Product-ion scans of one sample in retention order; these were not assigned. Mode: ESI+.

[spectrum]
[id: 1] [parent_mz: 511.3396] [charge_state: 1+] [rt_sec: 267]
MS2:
* 511.3408:999
* 493.3287:847
* 494.3321:200

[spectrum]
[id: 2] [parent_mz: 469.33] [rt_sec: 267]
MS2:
* 95.0860:999
* 119.0857:992
* 133.1014:985
* 107.0858:965
* 109.1014:938
* 121.1013:911
* 159.1168:847
* 147.1167:842
* 64.0329:751
* 145.1011:751
* 173.1321:705
* 161.1324:704
* 135.1167:688
* 187.1479:668
* 185.1324:602
* 203.1437:566
* 175.1478:564
* 469.3344:558
* 81.0703:539
* 201.1641:482
* 171.1169:480
* 189.1635:475
* 157.1013:422
* 69.0704:412
* 93.0702:412
* 123.1168:408
* 175.1112:401
* 149.1322:398

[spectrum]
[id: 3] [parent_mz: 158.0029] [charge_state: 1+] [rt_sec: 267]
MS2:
* 106.9923:999
* 125.0027:847
* 97.0080:250
* 128.9509:246
* 55.9351:200
* 115.9643:199
* 78.9976:197
* 117.9597:152
* 135.9454:130
* 74.9381:73
* 146.9613:60
* 90.9481:43
* 107.9508:43
* 76.9336:42
* 102.0917:41

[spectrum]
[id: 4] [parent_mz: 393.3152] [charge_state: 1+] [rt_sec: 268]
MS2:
* 201.1637:999
* 159.1167:736
* 133.1012:699
* 187.1480:639
* 147.1168:576
* 173.1324:528
* 215.1793:516
* 119.0857:516
* 161.1325:500
* 95.0859:497
* 145.1011:488
* 135.1168:487
* 203.1795:484
* 107.0858:443
* 121.1014:408
* 185.1324:335
* 189.1638:334
* 109.1015:329
* 105.0701:304
* 81.0703:276
* 149.0233:262
* 175.1480:236
* 163.1481:223
* 131.0855:217
* 393.3169:216
* 177.1274:210
* 199.1480:206
* 171.1168:203

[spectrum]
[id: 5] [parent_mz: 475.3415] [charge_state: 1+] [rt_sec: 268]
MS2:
* 123.1170:999
* 415.3203:993
* 135.1168:712
* 147.1168:599
* 149.1326:447
* 95.0859:399
* 107.0858:382
* 121.1013:380
* 161.1324:371
* 133.1013:346
* 173.1323:336
* 145.1012:327
* 109.1018:292
* 175.1482:285
* 187.1480:262
* 159.1168:247
* 297.2577:225
* 163.1479:214
* 199.1477:211
* 81.0703:210
* 185.1317:202
* 201.1636:193
* 379.3003:180
* 416.3220:175
* 119.0858:170
* 189.1641:168
* 193.1591:166
* 438.3442:162

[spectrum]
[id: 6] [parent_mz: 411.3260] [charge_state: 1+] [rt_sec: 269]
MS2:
* 147.1169:999
* 133.1012:967
* 149.1325:948
* 95.0859:946
* 173.1325:882
* 159.1168:836
* 107.0858:808
* 121.1013:801
* 109.1015:775
* 161.1325:756
* 187.1482:730
* 119.0857:728
* 145.1013:684
* 135.1168:610
* 201.1637:575
* 157.1011:552
* 185.1324:480
* 81.0704:452
* 175.1481:448
* 215.1793:429
* 203.1792:424
* 123.1170:412
* 93.0702:409
* 105.0700:405
* 171.1166:392
* 131.0856:384
* 189.1642:360
* 85.0652:350

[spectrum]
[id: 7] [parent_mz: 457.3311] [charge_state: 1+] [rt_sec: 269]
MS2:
* 95.0859:999
* 439.3203:637
* 109.1015:562
* 121.1013:533
* 133.1012:520
* 135.1169:500
* 159.1169:459
* 147.1170:440
* 107.0859:418
* 173.1326:417
* 119.0856:408
* 161.1324:352
* 187.1480:336
* 81.0703:329
* 145.1011:329
* 105.0702:315
* 175.1482:296
* 185.1328:275
* 93.0703:262
* 189.1638:258
* 123.1171:253
* 421.3100:245
* 149.1322:244
* 171.1169:224
* 201.1638:221
* 203.1438:219
* 69.0705:202
* 215.1434:198

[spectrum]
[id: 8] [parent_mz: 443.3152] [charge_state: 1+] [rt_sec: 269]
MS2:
* 95.0859:999
* 137.1324:888
* 81.0704:672
* 109.1014:526
* 123.1170:481
* 121.1013:212
* 135.1167:195
* 133.1012:185
* 149.1324:158
* 147.1167:149
* 107.0859:147
* 217.1222:140
* 69.0704:139
* 161.1326:133
* 67.0548:122
* 201.1637:121
* 173.1323:113
* 119.0857:111
* 83.0861:110
* 159.1165:110
* 163.1476:106
* 93.0703:99
* 145.1008:92
* 57.0706:89
* 171.1169:88
* 187.1483:88
* 189.1637:86
* 175.1482:73

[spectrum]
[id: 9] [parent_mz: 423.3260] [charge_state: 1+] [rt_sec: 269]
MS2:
* 95.0859:999
* 121.1013:906
* 187.1480:873
* 107.0857:869
* 109.1014:859
* 119.0857:756
* 135.1168:755
* 81.0704:741
* 159.1168:729
* 145.1012:699
* 133.1011:692
* 161.1324:673
* 173.1327:624
* 201.1638:604
* 147.1168:601
* 185.1328:564
* 175.1479:560
* 203.1429:526
* 189.1634:510
* 149.1325:474
* 199.1477:458
* 105.0702:449
* 93.0702:440
* 123.1167:414
* 423.3257:413
* 163.1482:406
* 171.1165:404
* 135.0805:383

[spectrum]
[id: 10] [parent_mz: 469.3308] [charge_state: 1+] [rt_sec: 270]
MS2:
* 305.2111:999
* 95.0860:150
* 306.2147:149
* 119.0858:140
* 121.1014:127
* 287.2005:114
* 107.0859:110
* 133.1013:104
* 203.1436:99
* 269.1898:98
* 145.1012:87
* 109.1013:83
* 135.1168:77
* 123.1171:75
* 161.1327:73
* 173.1328:73
* 185.1324:72
* 147.1167:66
* 175.1490:65
* 187.1483:63
* 159.1170:62
* 123.0806:59
* 171.1162:57
* 135.0807:55
* 173.0965:52
* 105.0703:52
* 215.1434:52
* 81.0705:51

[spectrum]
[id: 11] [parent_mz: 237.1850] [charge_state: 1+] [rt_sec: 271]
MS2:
* 159.1169:999
* 95.0860:879
* 121.1014:780
* 109.1016:689
* 135.1171:677
* 161.1325:540
* 85.0653:516
* 107.0859:500
* 81.0704:488
* 201.1640:425
* 219.1746:419
* 177.1636:355
* 83.0861:311
* 69.0705:302
* 163.1118:284
* 93.0703:278
* 213.9233:262
* 119.0858:261
* 123.0806:251
* 133.1013:250
* 105.0703:240
* 237.1844:236
* 183.9119:233
* 177.1276:231
* 55.9352:222
* 149.1325:206
* 123.1171:200
* 191.1795:194

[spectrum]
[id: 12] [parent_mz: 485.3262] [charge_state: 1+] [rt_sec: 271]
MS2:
* 421.3098:999
* 95.0860:608
* 467.3160:599
* 439.3217:557
* 215.1430:383
* 187.1480:350
* 119.0858:313
* 233.1536:307
* 173.1325:288
* 133.1013:272
* 175.1480:255
* 121.1013:240
* 422.3138:218
* 205.1588:201
* 64.0374:184
* 147.1168:167
* 269.1902:167
* 468.3199:166
* 449.3053:162
* 189.1638:160
* 109.1015:160
* 145.1013:151
* 107.0859:150
* 135.1168:145
* 197.1324:143
* 485.3286:136
* 161.1326:131
* 440.3264:129

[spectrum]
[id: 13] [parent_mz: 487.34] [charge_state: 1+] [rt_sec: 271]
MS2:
* 385.3102:999
* 95.0860:749
* 427.3209:598
* 121.1015:480
* 133.1014:474
* 469.3314:464
* 119.0857:449
* 109.1015:433
* 187.1481:412
* 107.0859:392
* 123.1170:354
* 173.1327:354
* 135.1169:351
* 147.1168:335
* 367.3019:311
* 422.3124:302
* 161.1324:288
* 145.1013:283
* 81.0703:282
* 159.1169:276
* 175.1481:273
* 409.3112:247
* 93.0704:241
* 451.3215:230
* 185.1330:222
* 163.1118:216
* 149.1323:215
* 171.1170:201

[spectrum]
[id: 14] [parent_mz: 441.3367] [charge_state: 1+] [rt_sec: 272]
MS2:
* 173.1325:999
* 133.1013:785
* 121.1014:771
* 135.1169:769
* 159.1169:769
* 95.0860:739
* 161.1324:706
* 187.1483:679
* 145.1012:671
* 149.1327:643
* 147.1168:629
* 107.0858:598
* 119.0858:588
* 175.1481:554
* 109.1015:517
* 191.1432:434
* 185.1328:421
* 81.0704:417
* 201.1641:411
* 199.1482:411
* 163.1482:407
* 171.1168:401
* 105.0703:387
* 189.1639:358
* 205.1590:351
* 131.0857:344
* 123.1171:328
* 177.1276:324

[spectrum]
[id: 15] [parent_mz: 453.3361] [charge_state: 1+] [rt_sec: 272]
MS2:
* 121.1014:999
* 95.0860:927
* 133.1013:913
* 107.0859:873
* 109.1015:865
* 119.0857:823
* 159.1168:814
* 201.1638:785
* 147.1169:704
* 161.1325:664
* 173.1326:656
* 187.1482:646
* 145.1012:639
* 189.1640:623
* 135.1169:572
* 175.1482:548
* 81.0704:466
* 105.0702:460
* 123.1171:460
* 149.1325:433
* 199.1481:419
* 453.3415:402
* 435.3283:355
* 185.1327:349
* 163.1481:349
* 213.1639:347
* 131.0858:340
* 157.1012:326

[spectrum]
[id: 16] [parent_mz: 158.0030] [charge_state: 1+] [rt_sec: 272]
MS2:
* 106.9923:999
* 125.0027:883
* 97.0080:256
* 128.9509:235
* 115.9643:211
* 78.9976:197
* 55.9351:173
* 117.9597:160
* 135.9454:116
* 74.9381:82
* 76.9335:55
* 146.9614:51
* 107.9508:41
* 102.0917:41
* 90.9482:40

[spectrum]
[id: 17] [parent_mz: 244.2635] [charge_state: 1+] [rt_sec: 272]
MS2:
* 244.2634:999
* 62.0607:798
* 57.0706:445
* 71.0861:338
* 85.1017:198
* 149.1326:75
* 163.1482:43
* 95.0859:40
* 97.1016:39

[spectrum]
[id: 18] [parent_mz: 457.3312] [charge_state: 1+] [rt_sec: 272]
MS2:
* 95.0859:999
* 81.0704:788
* 137.1324:781
* 109.1015:606
* 123.1169:477
* 121.1013:393
* 107.0858:381
* 133.1012:273
* 135.1169:271
* 64.0683:267
* 159.1168:262
* 119.0857:260
* 147.1166:236
* 145.1013:194
* 149.1322:193
* 173.1325:191
* 161.1324:187
* 175.1482:181
* 69.0705:175
* 189.1637:165
* 171.1170:163
* 83.0861:160
* 215.1433:158
* 187.1482:156
* 203.1430:152
* 93.0703:145
* 199.1479:143
* 201.1629:140

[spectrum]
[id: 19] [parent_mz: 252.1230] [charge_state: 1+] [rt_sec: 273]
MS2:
* 210.0761:999
* 182.0812:892
* 140.0343:335
* 168.0291:142
* 211.0796:87
* 183.0847:63

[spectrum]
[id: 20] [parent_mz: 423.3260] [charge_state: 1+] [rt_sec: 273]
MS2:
* 133.1012:999
* 187.1481:982
* 159.1169:912
* 121.1015:883
* 95.0860:840
* 147.1169:834
* 161.1325:819
* 173.1325:807
* 107.0859:772
* 119.0858:754
* 109.1015:752
* 135.1169:722
* 145.1013:711
* 175.1481:675
* 201.1638:570
* 185.1326:565
* 81.0704:493
* 189.1637:484
* 105.0703:465
* 199.1482:455
* 149.1326:447
* 171.1168:438
* 93.0703:396
* 215.1797:389
* 157.1013:368
* 203.1434:353
* 123.1171:344
* 405.3141:327

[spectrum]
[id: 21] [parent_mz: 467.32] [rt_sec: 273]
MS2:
* 467.3218:999
* 119.0857:978
* 121.1014:865
* 109.1015:802
* 173.1327:787
* 133.1015:781
* 95.0861:754
* 107.0859:677
* 421.3105:648
* 187.1478:643
* 449.3076:604
* 147.1167:598
* 171.1170:530
* 185.1326:483
* 123.1169:478
* 159.1169:469
* 175.1479:456
* 199.1484:454
* 135.1172:432
* 189.1276:423
* 215.1436:416
* 149.0959:404
* 197.1327:402
* 285.1860:401
* 163.1119:367
* 161.1328:366
* 135.0806:363
* 191.1432:360

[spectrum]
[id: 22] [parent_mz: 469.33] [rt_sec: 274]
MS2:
* 121.1014:999
* 133.1014:913
* 107.0859:864
* 109.1017:860
* 119.0859:814
* 95.0861:793
* 159.1169:751
* 135.1171:691
* 173.1328:622
* 469.3332:617
* 187.1483:610
* 161.1327:609
* 147.1171:600
* 81.0704:592
* 145.1013:586
* 185.1322:546
* 205.1588:504
* 123.1171:483
* 149.0965:462
* 451.3242:426
* 171.1172:420
* 189.1638:411
* 175.1484:405
* 203.1432:399
* 217.1589:380
* 149.1325:374
* 157.1010:352
* 69.0705:351

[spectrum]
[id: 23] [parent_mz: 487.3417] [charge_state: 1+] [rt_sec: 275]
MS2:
* 385.3102:999
* 469.3327:542
* 427.3223:529
* 121.1015:410
* 95.0860:379
* 109.1016:347
* 107.0859:315
* 135.1170:290
* 133.1013:278
* 119.0857:277
* 367.3005:273
* 399.3273:250
* 123.1170:248
* 137.0963:248
* 161.1326:238
* 451.3219:232
* 147.1172:230
* 175.1483:217
* 386.3145:208
* 187.1484:198
* 159.1167:198
* 149.1324:194
* 173.1328:184
* 470.3344:179
* 189.1637:171
* 409.3122:165
* 145.1015:161
* 93.0705:151

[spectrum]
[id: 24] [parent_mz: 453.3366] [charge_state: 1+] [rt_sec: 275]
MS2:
* 453.3369:999
* 435.3270:256
* 411.3263:190
* 95.0860:185
* 187.1481:176
* 109.1016:173
* 135.1169:169
* 107.0859:164
* 121.1015:160
* 133.1012:159
* 119.0859:148
* 189.1634:139
* 147.1168:131
* 159.1168:124
* 145.1013:119
* 161.1327:115
* 201.1637:102
* 123.1169:102
* 229.1584:100
* 173.1327:99
* 299.2004:93
* 185.1323:91
* 205.1585:86
* 81.0704:84
* 149.1325:83
* 231.1745:79
* 436.3268:77
* 203.1433:76

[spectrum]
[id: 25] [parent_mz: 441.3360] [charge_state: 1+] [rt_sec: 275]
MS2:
* 95.0860:999
* 109.1015:839
* 121.1015:795
* 135.1169:767
* 107.0860:712
* 133.1013:705
* 173.1325:627
* 147.1169:620
* 81.0705:601
* 159.1169:554
* 119.0857:547
* 145.1012:544
* 161.1322:463
* 149.1328:447
* 187.1484:441
* 175.1482:413
* 185.1324:363
* 123.1171:361
* 199.1485:342
* 105.0703:332
* 137.1326:315
* 201.1638:309
* 93.0703:304
* 171.1167:302
* 163.1483:290
* 189.1631:286
* 69.0704:276
* 85.0652:246

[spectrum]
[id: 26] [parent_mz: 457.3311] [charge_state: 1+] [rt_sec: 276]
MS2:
* 121.1014:999
* 109.1015:976
* 95.0860:916
* 133.1013:904
* 107.0858:809
* 135.1170:798
* 147.1169:699
* 187.1483:650
* 161.1326:637
* 173.1325:635
* 149.1324:629
* 81.0705:620
* 119.0858:620
* 145.1012:613
* 123.1171:583
* 159.1168:574
* 175.1485:566
* 201.1639:482
* 185.1326:462
* 397.3100:455
* 189.1638:426
* 199.1483:422
* 205.1588:417
* 93.0704:392
* 64.0595:379
* 105.0703:375
* 163.1485:351
* 213.1631:334

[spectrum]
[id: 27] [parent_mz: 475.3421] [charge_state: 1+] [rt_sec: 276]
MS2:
* 123.1170:999
* 135.1169:712
* 415.3205:708
* 147.1169:527
* 161.1326:456
* 95.0859:399
* 107.0859:382
* 121.1015:372
* 149.1324:349
* 145.1015:318
* 175.1481:314
* 133.1013:312
* 173.1327:312
* 109.1016:278
* 187.1484:275
* 339.2680:248
* 185.1319:247
* 159.1170:228
* 163.1480:228
* 119.0858:219
* 199.1481:216
* 379.2997:201
* 416.3241:193
* 201.1638:175
* 81.0703:173
* 191.1430:171
* 171.1166:170
* 153.0904:168

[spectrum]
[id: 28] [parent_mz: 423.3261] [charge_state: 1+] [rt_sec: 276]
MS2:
* 95.0859:999
* 107.0858:981
* 121.1013:975
* 187.1481:919
* 135.1167:739
* 109.1014:718
* 147.1167:692
* 133.1013:662
* 119.0857:644
* 173.1324:619
* 161.1323:595
* 201.1638:575
* 145.1011:560
* 81.0704:541
* 185.1325:536
* 159.1170:535
* 423.3266:533
* 199.1480:519
* 163.1481:504
* 175.1481:503
* 93.0702:455
* 189.1638:453
* 105.0701:449
* 149.1326:436
* 171.1165:409
* 123.1168:370
* 131.0857:361
* 99.0808:345

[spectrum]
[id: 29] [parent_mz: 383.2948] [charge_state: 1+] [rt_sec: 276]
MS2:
* 147.1168:999
* 145.1011:598
* 109.1014:515
* 121.1014:511
* 133.1011:500
* 95.0859:483
* 107.0858:444
* 161.1325:402
* 135.1169:388
* 119.0858:370
* 105.0701:357
* 93.0703:354
* 159.1168:333
* 97.1016:330
* 81.0704:319
* 127.0756:286
* 149.1324:285
* 123.1170:266
* 91.0546:250
* 83.0860:247
* 173.1321:230
* 185.1326:223
* 67.0548:222
* 131.0854:211
* 187.1481:188
* 199.1486:179
* 171.1169:176
* 69.0706:175

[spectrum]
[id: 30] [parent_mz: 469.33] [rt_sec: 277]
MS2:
* 121.1015:999
* 133.1013:982
* 109.1016:911
* 119.0857:910
* 107.0859:891
* 159.1169:824
* 147.1168:780
* 95.0860:760
* 173.1325:708
* 135.1172:671
* 145.1013:652
* 187.1482:626
* 161.1325:619
* 185.1326:614
* 451.3256:575
* 81.0704:525
* 203.1431:513
* 175.1118:509
* 469.3301:505
* 171.1168:503
* 199.1479:490
* 175.1485:472
* 157.1011:469
* 105.0702:458
* 191.1436:443
* 201.1640:426
* 149.1329:421
* 123.1174:410

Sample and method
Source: Euphorbiaceae
Mass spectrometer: Q-Exactive Plus
Preparation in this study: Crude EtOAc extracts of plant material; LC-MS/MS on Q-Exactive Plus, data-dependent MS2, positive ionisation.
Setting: New Caledonia
Extract: ethyl acetate
Method: Q-Exactive Plus, ddMS2, positive mode
Material: plant crude extract
Title: New Caledonian Euphorbiaceae part2
MassIVE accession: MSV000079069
